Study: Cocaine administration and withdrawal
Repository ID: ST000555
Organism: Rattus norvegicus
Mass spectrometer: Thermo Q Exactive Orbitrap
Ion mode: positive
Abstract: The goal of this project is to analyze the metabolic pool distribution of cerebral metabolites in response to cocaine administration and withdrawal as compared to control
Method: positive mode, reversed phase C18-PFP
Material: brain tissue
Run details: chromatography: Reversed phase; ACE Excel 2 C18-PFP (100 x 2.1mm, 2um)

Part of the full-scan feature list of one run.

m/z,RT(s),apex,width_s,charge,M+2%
423.9,87,1.3e5,2,1,-
262.8,88,1.2e6,2,1,-
538.0,88,3.1e5,2,-,-
252.2,88,1.8e5,2,1,5
132.1,88,4.0e7,2,1,-
276.1,88,2.1e5,2,1,-
262.1,88,1.9e5,2,-,-
269.0,90,3.5e6,2,1,2
284.1,90,1.7e6,2,1,2
551.8,90,9.4e5,2,1,5
551.2,90,2.2e5,2,-,-
536.9,90,2.4e6,2,1,5
536.2,90,2.8e5,2,-,-
402.8,91,1.4e6,2,1,4
399.7,91,4.7e5,2,1,-
402.1,91,4.2e5,2,-,-
135.1,91,2.8e7,2,1,1
265.9,91,8.4e5,2,1,-
265.2,91,2.5e5,2,-,-
132.2,92,2.3e7,2,1,-
262.8,92,5.8e5,2,1,-
375.1,92,1.4e5,2,1,8
159.1,94,4.8e5,2,1,-
126.1,95,3.8e5,2,1,-
212.1,96,1.8e5,2,1,-
194.2,96,1.4e5,2,-,-
294.1,96,3.2e6,2,1,3
180.2,96,5.5e5,2,1,-
288.1,97,3.3e5,2,1,3
371.1,98,1.1e6,2,1,4
285.0,98,2.9e5,2,1,5
183.1,100,2.4e5,2,-,-
198.1,101,2.8e5,2,-,-
285.0,102,1.9e5,2,1,-
179.2,102,1.4e5,2,-,-
209.1,104,1.5e7,2,1,1
416.8,104,6.8e5,2,1,-
298.0,105,1.5e5,2,-,-
249.1,106,1.6e5,2,-,-
371.1,106,2.0e5,3,1,-
290.1,108,1.6e5,2,1,-
239.1,111,1.8e5,2,1,-
360.1,111,3.8e5,2,1,-
414.0,111,1.6e5,2,1,12
173.4,111,8.7e5,2,-,-
174.2,112,2.3e7,1,1,1
347.0,112,5.7e5,2,1,3
172.3,112,1.5e5,2,-,-
247.2,112,2.5e5,2,1,-
151.2,112,1.6e5,2,-,-
339.0,113,1.8e5,2,1,9
166.1,113,2.2e7,2,1,1
330.8,113,7.5e5,1,1,3
362.5,113,2.5e5,2,-,-
441.8,113,2.1e5,1,1,11
225.2,113,1.3e5,2,-,-
198.1,114,3.8e6,2,1,2
277.0,114,1.7e5,2,1,17
328.1,115,1.6e6,2,1,-
360.2,115,3.5e5,2,1,-
186.1,116,1.5e5,40,-,-
418.1,116,1.4e5,2,1,-
428.7,117,2.3e5,2,1,-
194.1,118,1.3e5,2,-,-
520.0,118,8.8e5,2,1,7
536.6,118,1.5e5,2,1,-
269.1,119,7.5e5,2,1,7
196.1,119,3.5e5,2,-,-
195.2,119,1.3e5,4,-,-
150.0,120,1.3e5,2,-,-
133.1,120,1.3e5,2,-,-
594.1,121,2.0e5,2,1,12
220.1,122,5.0e6,2,1,2
438.7,122,4.4e5,1,1,-
460.9,122,2.1e5,2,1,18
384.2,122,2.6e5,2,1,-
519.9,122,1.7e5,3,1,-
382.0,122,1.5e5,2,1,-
473.3,123,1.8e5,2,-,-
358.0,123,2.5e6,2,1,4
374.9,123,1.5e6,2,1,4
714.9,123,1.0e6,1,1,8
374.3,124,2.5e5,2,-,-
357.4,124,2.4e5,2,-,-
316.3,124,1.4e5,2,1,-
342.0,124,2.9e5,2,1,7
189.2,125,1.6e5,2,1,-
418.0,125,1.4e5,2,-,-
212.1,125,1.3e5,2,-,-
438.9,126,1.8e5,2,-,-
238.2,127,1.5e5,2,-,-
469.4,127,1.1e6,2,-,-
375.7,127,4.1e5,2,1,-
625.4,128,4.9e5,2,-,-
403.2,128,1.4e5,2,1,-
357.9,129,4.0e5,2,1,-
162.1,129,3.0e5,2,-,-
227.2,130,1.9e5,6,1,-
367.1,132,8.6e5,2,1,4
210.1,132,1.7e7,2,1,2
419.0,132,6.9e5,2,1,7
209.3,133,1.9e6,2,-,-
196.2,133,9.1e5,2,1,-
404.9,133,3.9e5,2,1,5
414.0,133,4.6e5,2,1,-
399.8,134,3.1e5,2,1,8
471.9,134,2.5e5,2,-,-
205.1,134,3.1e7,2,1,1
408.9,134,2.2e6,2,1,3
188.2,134,1.9e5,2,-,-
288.3,134,1.6e5,2,1,-
707.1,134,1.5e5,2,1,10
817.2,134,1.4e5,2,-,-
256.1,135,3.5e5,2,1,-
431.2,136,1.8e5,2,-,-
465.0,137,7.7e5,2,-,-
696.6,137,2.3e5,2,1,9
95.9,137,2.6e5,4,-,-
316.2,138,1.7e5,2,1,-
459.6,139,1.3e5,2,-,-
130.2,141,3.3e6,2,1,-
592.9,142,1.5e5,2,-,-
146.1,144,2.0e5,2,-,-
300.1,148,4.1e5,2,1,-
114.2,148,3.5e5,2,-,-
596.1,148,2.0e5,3,1,-
237.1,148,2.1e5,2,1,-
440.3,149,2.7e5,2,-,-
435.9,150,3.5e5,2,-,-
653.1,150,2.4e5,2,1,-
227.2,151,3.7e5,19,1,-
469.6,151,1.5e6,2,-,-
703.6,151,5.9e5,2,1,-
197.1,152,7.9e5,2,-,-
198.1,152,2.6e5,2,1,-
598.3,152,1.6e5,3,-,-
416.1,153,1.2e6,2,1,-
187.0,154,5.9e5,3,1,-
169.2,154,8.5e6,2,-,-
170.2,154,2.0e6,2,1,-
336.8,154,9.3e5,2,-,-
359.0,154,5.6e5,2,-,-
337.8,154,4.1e5,2,1,-
360.0,154,2.7e5,2,1,20
447.0,154,2.2e5,2,-,-
191.2,154,2.0e5,2,-,-
536.0,154,1.7e5,3,-,-
363.2,154,1.4e5,2,-,-
432.9,154,1.3e5,1,-,-
186.1,154,2.2e6,2,-,-
168.3,154,2.0e6,2,-,-
358.0,154,2.8e5,1,-,-
352.9,155,6.1e5,2,1,11
351.6,155,2.5e5,2,-,-
573.8,155,1.6e5,2,1,-
261.2,155,1.8e5,2,1,-
185.1,156,6.8e6,2,-,-
368.9,156,2.7e6,2,1,3
201.9,156,1.0e6,2,1,-
368.1,156,1.0e6,2,-,-
385.6,156,2.8e5,2,1,7
390.9,156,2.5e5,3,1,19
207.2,156,1.4e5,2,-,-
201.3,156,3.1e5,3,-,-
606.0,156,1.6e5,2,1,25
585.7,157,1.4e5,2,1,-
584.9,157,1.4e5,3,-,-
194.1,157,1.9e5,3,-,-
567.0,158,1.5e5,3,-,-
415.7,158,1.0e6,2,1,4
357.0,158,7.8e5,2,1,-
401.0,158,1.9e5,3,-,-
414.0,158,1.8e5,2,-,-
415.0,158,1.7e5,2,-,-
401.8,159,1.5e6,3,1,3
400.0,159,1.7e5,3,-,-
569.3,159,7.4e5,2,-,-
427.1,159,1.5e5,2,1,-
852.7,159,1.4e5,2,1,-
235.2,159,6.0e5,2,1,3
344.2,159,5.1e5,2,1,4
195.9,160,1.3e5,7,-,-
628.0,160,1.9e5,3,-,-
95.6,160,1.5e5,2,-,-
190.1,161,5.1e5,4,1,-
564.0,162,2.7e5,2,-,-
302.3,162,1.6e5,2,1,-
267.9,163,1.9e5,2,1,12
251.1,163,1.7e5,2,1,9
449.8,163,2.3e5,2,-,-
559.3,163,1.5e5,5,-,-
200.1,164,4.5e7,2,1,-
202.1,164,1.4e7,2,1,1
362.0,164,3.6e6,3,1,-
364.0,164,1.2e6,2,1,3
398.7,164,1.2e6,2,1,-
400.7,164,7.6e5,2,1,17
398.0,164,2.2e5,2,-,-
231.1,164,1.4e5,3,-,-
698.9,164,1.7e5,4,1,12
931.8,164,1.4e5,3,-,-
875.0,165,6.9e5,2,1,-
656.6,165,2.1e6,2,1,2
525.4,165,8.4e5,2,-,-
550.3,167,2.2e5,2,1,-
539.1,167,6.2e5,2,1,-
245.1,167,2.7e5,2,1,6
986.0,168,1.3e5,3,1,-
739.9,168,8.7e5,3,-,-
592.2,168,6.0e5,2,-,-
970.8,169,2.1e5,2,1,-
492.2,169,1.8e5,2,-,-
970.2,169,7.2e5,4,-,-
388.3,169,4.8e5,2,1,4
166.1,169,2.6e5,8,-,-
808.9,170,2.8e5,4,-,-
509.9,170,3.7e5,2,1,-
679.4,170,1.8e5,3,-,-
95.9,171,3.1e5,6,-,-
574.1,171,2.9e5,2,-,-
377.2,172,4.9e6,2,1,3
752.6,172,3.6e5,1,1,11
594.3,172,1.6e5,3,1,-
674.7,173,2.2e5,3,1,-
506.5,173,5.6e5,3,-,-
793.0,173,2.0e5,3,-,-
674.9,173,1.7e5,4,1,-
236.0,174,1.7e5,2,-,-
634.8,174,2.8e5,2,1,-
811.0,174,2.2e5,3,-,-
624.6,174,1.3e5,3,1,-
973.0,174,4.7e5,3,1,-
624.3,174,2.0e5,3,1,-
567.2,175,1.4e5,3,1,-
818.6,175,2.2e6,2,-,-
655.1,175,1.4e6,2,-,-
654.5,175,2.6e5,2,-,-
641.9,176,2.8e5,3,1,-
546.0,176,2.7e5,3,-,-
817.9,176,5.7e5,2,-,-
855.3,176,1.8e5,2,1,-
375.2,176,1.5e5,2,1,-
513.9,176,1.3e5,4,-,-
244.1,176,1.1e7,2,1,-
246.0,176,1.0e7,2,1,1
877.0,176,4.4e5,2,-,-
488.7,176,2.7e5,2,-,-
798.6,176,2.2e5,2,-,-
439.9,177,1.6e5,2,-,-
877.6,177,1.9e6,2,1,-
702.4,177,1.5e6,2,-,-
585.4,177,3.2e5,2,1,-
197.1,177,2.5e5,2,-,-
972.3,177,1.3e5,2,-,-
196.0,178,3.7e5,2,-,-
701.8,178,2.3e5,2,-,-
648.7,178,2.2e5,2,1,-
647.6,178,1.7e5,2,-,-
799.0,178,8.9e5,2,-,-
432.3,178,4.6e5,2,1,-
613.5,178,1.4e5,3,1,-
599.6,178,2.2e6,2,-,-
479.8,178,3.9e5,2,-,-
511.1,178,2.2e5,3,-,-
734.4,178,1.5e5,2,-,-
724.1,178,1.5e5,3,-,-
687.5,178,1.3e5,2,-,-
591.7,179,1.8e5,2,1,-
850.7,179,1.4e5,3,1,19
638.6,179,5.7e5,3,-,-
510.7,179,1.4e5,3,-,-
793.6,179,1.3e5,5,-,-
909.9,180,2.7e5,3,1,18
682.9,180,9.8e5,2,-,-
546.5,180,3.6e5,3,-,-
709.2,180,2.2e5,2,1,-
531.9,180,1.3e5,2,-,-
794.3,180,1.4e6,3,-,-
595.5,180,4.0e5,2,-,-
708.7,180,1.9e5,2,-,-
596.1,181,2.9e6,2,-,-
477.0,181,4.1e5,3,-,-
786.5,181,2.4e5,3,-,-
590.2,181,1.9e5,3,-,-
214.1,182,2.5e5,2,1,-
543.7,182,4.2e5,2,-,-
744.4,182,1.6e5,3,1,-
679.4,182,1.6e6,2,-,-
743.8,182,3.7e5,2,-,-
905.0,182,3.4e5,3,-,-
905.8,182,3.3e5,3,1,-
237.1,182,3.0e5,2,1,-
558.2,182,3.0e5,3,1,6
767.7,184,6.7e5,2,-,-
639.8,184,3.3e5,2,-,-
616.8,184,1.6e5,3,-,-
548.5,184,1.3e5,2,1,-
771.0,184,8.3e5,3,-,-
767.4,184,4.8e5,4,-,-
641.5,184,2.5e5,2,1,11
958.7,184,1.4e5,3,-,-
719.8,184,1.4e5,2,-,-
589.2,185,1.8e5,2,-,-
476.3,185,4.4e5,2,1,-
736.1,185,3.5e5,3,-,-
742.1,185,1.8e5,3,-,-
761.6,187,1.9e6,2,-,-
609.5,187,8.4e5,2,-,-
813.5,187,7.4e5,2,1,-
651.0,187,2.7e5,2,1,-
753.4,187,2.3e5,3,1,-
608.9,187,1.5e5,2,-,-
760.8,187,1.4e5,3,-,-
376.1,187,2.9e5,2,1,-
586.4,187,2.0e5,3,-,-
976.2,187,1.5e5,3,1,-
732.6,188,4.9e5,3,1,8
160.2,188,2.7e5,2,-,-
684.4,188,5.9e5,2,-,-
855.2,188,5.1e5,2,1,6
662.5,188,4.7e5,2,-,-
993.2,188,1.4e5,2,-,-
234.1,189,2.5e6,2,1,2
758.1,189,2.0e6,3,-,-
217.2,189,1.7e6,2,1,2
606.6,189,1.1e6,2,-,-
811.1,189,8.7e5,2,-,-
139.2,189,5.9e5,2,1,-
267.1,189,4.5e5,2,1,9
649.3,189,3.6e5,2,1,-
824.0,189,3.6e5,2,1,-
726.8,189,2.2e5,2,1,-
239.2,189,2.1e5,2,1,-
810.7,189,3.8e5,2,1,-
757.2,189,2.5e5,2,-,-
752.0,189,2.1e5,2,-,-
720.2,191,3.4e5,2,-,-
95.6,192,1.5e5,13,-,-
520.3,192,3.7e5,2,1,6
583.4,192,1.3e5,3,-,-
721.9,192,4.1e5,3,-,-
816.1,192,1.4e5,3,-,-
902.1,193,3.8e5,3,1,-
601.7,193,1.7e5,2,-,-
898.0,194,1.7e5,2,-,-
719.1,194,6.2e5,3,-,-
898.6,194,6.1e5,3,-,-
599.4,194,1.9e5,2,-,-
994.6,195,1.5e5,2,1,21
186.1,196,1.8e5,20,-,-
741.6,197,2.0e5,3,-,-
741.0,197,4.4e5,2,1,-
192.2,197,2.0e5,2,1,-
102.2,198,3.7e5,121,-,-
564.3,198,3.0e5,2,1,9
798.2,198,4.3e5,3,-,-
638.8,198,2.7e5,2,-,-
96.0,199,2.7e5,5,-,-
753.0,200,1.4e5,3,1,-
794.8,200,6.8e5,2,-,-
636.0,200,4.2e5,2,1,-
794.4,200,3.3e5,3,-,-
151.2,201,2.1e6,2,1,3
150.2,201,1.9e5,3,-,-
760.2,203,2.2e5,3,-,-
608.4,203,2.3e5,2,1,13
817.1,203,1.8e5,3,1,17
313.3,203,1.6e5,2,-,-
817.6,204,1.7e5,2,-,-
470.0,206,4.6e5,2,1,5
871.3,206,3.7e5,3,-,-
453.4,206,3.4e5,2,1,5
247.2,206,2.1e5,2,1,-
697.2,206,2.1e5,3,-,-
263.9,206,1.5e5,2,1,11
475.4,206,1.4e5,2,1,-
95.9,207,2.8e5,4,-,-
130.2,208,1.4e5,2,-,-
335.3,208,2.6e5,2,-,-
652.3,208,1.4e5,2,1,14
850.2,209,3.5e5,2,-,-
166.2,209,1.3e5,2,-,-
737.5,209,3.4e5,2,-,-
849.9,209,2.3e5,3,1,-
597.9,209,1.3e5,2,-,-
181.2,210,9.1e6,2,-,-
199.0,210,2.5e6,2,1,-
182.2,210,2.5e6,2,1,-
203.1,210,7.0e5,2,-,-
361.8,210,4.3e5,2,1,6
382.8,210,3.2e5,2,-,-
204.2,210,2.2e5,2,-,-
708.5,210,2.2e5,3,-,-
596.9,210,2.0e5,2,-,-
383.9,210,1.9e5,2,1,-
595.9,210,1.7e5,2,-,-
198.0,210,9.2e6,3,-,-
180.3,210,1.4e6,3,-,-
360.7,210,7.2e5,4,-,-
135.2,210,4.1e5,3,-,-
